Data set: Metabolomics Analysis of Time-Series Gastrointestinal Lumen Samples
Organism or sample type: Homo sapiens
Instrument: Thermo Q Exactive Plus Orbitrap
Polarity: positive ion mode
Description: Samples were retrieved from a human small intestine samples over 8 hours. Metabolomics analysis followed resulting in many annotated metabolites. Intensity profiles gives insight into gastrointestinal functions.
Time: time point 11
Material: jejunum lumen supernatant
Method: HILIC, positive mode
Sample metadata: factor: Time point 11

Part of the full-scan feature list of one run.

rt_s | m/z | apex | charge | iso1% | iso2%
565 | 295.097 | 1.3e6 | - | - | -
565 | 503.753 | 1.2e6 | 2 | 67 | -
565 | 253.086 | 1.2e6 | - | - | -
565 | 187.072 | 1.1e6 | - | - | -
565 | 432.210 | 6.1e5 | 1 | 11 | -
565 | 227.103 | 5.7e5 | - | - | -
566 | 118.065 | 2.1e6 | - | - | -
566 | 429.726 | 7.9e5 | 2 | 54 | -
566 | 428.214 | 7.8e5 | - | - | -
566 | 608.792 | 7.6e5 | 2 | 53 | -
566 | 356.194 | 6.4e5 | - | - | -
566 | 415.183 | 5.0e5 | - | - | -
566 | 735.856 | 5.0e5 | 2 | 82 | -
566 | 420.188 | 4.6e5 | 1 | 22 | -
566 | 527.160 | 3.0e6 | 1 | 23 | -
566 | 305.146 | 2.9e6 | - | - | -
566 | 113.108 | 2.5e6 | - | - | -
566 | 486.232 | 2.1e6 | 1 | 20 | -
566 | 389.168 | 1.8e6 | 1 | 15 | -
566 | 111.092 | 1.8e6 | - | - | -
566 | 127.039 | 1.6e6 | - | - | -
566 | 161.129 | 1.4e6 | - | - | -
566 | 102.128 | 1.4e6 | - | - | -
566 | 139.123 | 1.3e6 | - | - | -
566 | 377.188 | 9.3e5 | 2 | 37 | -
566 | 306.130 | 6.1e5 | - | - | -
566 | 630.348 | 5.5e5 | 1 | 28 | -
566 | 264.120 | 4.9e5 | - | - | -
566 | 66.421 | 4.4e5 | - | - | -
567 | 325.114 | 3.0e6 | 1 | 12 | -
567 | 85.029 | 2.1e6 | - | - | -
567 | 285.138 | 1.7e6 | 2 | 31 | -
567 | 531.315 | 1.1e6 | 1 | 20 | -
567 | 549.274 | 1.1e6 | 2 | 57 | -
567 | 343.124 | 1.0e6 | - | - | -
567 | 569.269 | 1.0e6 | 1 | 25 | -
567 | 145.050 | 8.8e5 | - | - | -
567 | 341.219 | 8.5e5 | 1 | 18 | -
567 | 312.167 | 7.3e5 | - | - | -
567 | 266.161 | 5.4e5 | - | - | -
567 | 289.093 | 5.0e5 | - | - | -
567 | 68.782 | 1.5e6 | - | - | -
567 | 347.230 | 1.0e6 | 1 | 20 | -
567 | 68.784 | 9.3e5 | - | - | -
567 | 217.082 | 8.4e5 | - | - | -
567 | 356.206 | 8.3e5 | 2 | 40 | -
567 | 550.236 | 6.1e5 | - | - | -
567 | 505.178 | 5.7e5 | - | - | -
568 | 280.097 | 1.0e6 | - | - | -
568 | 216.096 | 7.6e5 | - | - | -
568 | 241.082 | 6.5e5 | - | - | -
568 | 490.705 | 1.3e6 | 2 | 58 | -
568 | 171.113 | 7.1e5 | - | - | -
568 | 319.125 | 5.6e5 | - | - | -
568 | 228.112 | 5.4e5 | - | - | -
568 | 88.076 | 2.3e6 | - | - | -
568 | 597.301 | 2.1e6 | - | - | -
568 | 397.238 | 1.9e6 | 2 | 48 | -
568 | 102.128 | 1.5e6 | - | - | -
568 | 388.183 | 6.9e5 | - | - | -
568 | 678.296 | 5.8e5 | - | - | -
568 | 321.141 | 5.2e5 | - | - | -
569 | 310.114 | 1.3e6 | 1 | 19 | -
569 | 362.686 | 8.9e5 | 2 | 25 | -
569 | 221.077 | 8.6e5 | - | - | -
569 | 417.272 | 7.9e5 | 1 | 24 | -
569 | 365.106 | 7.3e5 | - | - | -
569 | 473.237 | 5.2e5 | - | - | -
569 | 268.103 | 4.9e5 | - | - | -
569 | 420.164 | 1.4e6 | 1 | 18 | -
569 | 380.204 | 1.3e6 | 2 | 42 | -
569 | 560.294 | 7.8e5 | 2 | 42 | -
569 | 446.274 | 6.3e5 | - | - | -
569 | 301.151 | 5.1e5 | - | - | -
570 | 397.712 | 1.3e6 | 2 | 39 | -
570 | 773.381 | 1.1e6 | 1 | 37 | -
570 | 521.751 | 6.8e5 | 2 | 62 | -
570 | 591.786 | 1.1e6 | 2 | 50 | -
570 | 451.176 | 4.5e5 | - | - | -
571 | 235.093 | 2.0e6 | 1 | 10 | -
571 | 318.130 | 8.1e5 | - | - | -
571 | 347.157 | 4.8e5 | - | - | -
571 | 291.131 | 1.5e6 | 1 | 11 | -
571 | 205.155 | 8.1e5 | - | - | -
571 | 362.168 | 4.7e5 | - | - | -
571 | 378.117 | 4.5e5 | - | - | -
571 | 255.146 | 4.4e5 | - | - | -
572 | 375.225 | 2.1e6 | 1 | 14 | -
572 | 188.116 | 1.3e6 | 2 | 22 | -
572 | 580.808 | 8.0e5 | 2 | 65 | -
572 | 611.014 | 5.8e5 | 3 | 105 | -
572 | 190.083 | 2.3e6 | - | - | -
572 | 710.356 | 1.6e6 | 2 | 65 | -
572 | 418.194 | 6.3e5 | 1 | 9 | -
573 | 214.033 | 6.2e5 | - | - | -
573 | 173.056 | 5.3e5 | - | - | -
573 | 489.706 | 4.8e5 | - | - | -
573 | 111.092 | 1.9e6 | - | - | -
573 | 542.306 | 9.1e5 | 1 | 25 | -
573 | 202.083 | 6.1e5 | - | - | -
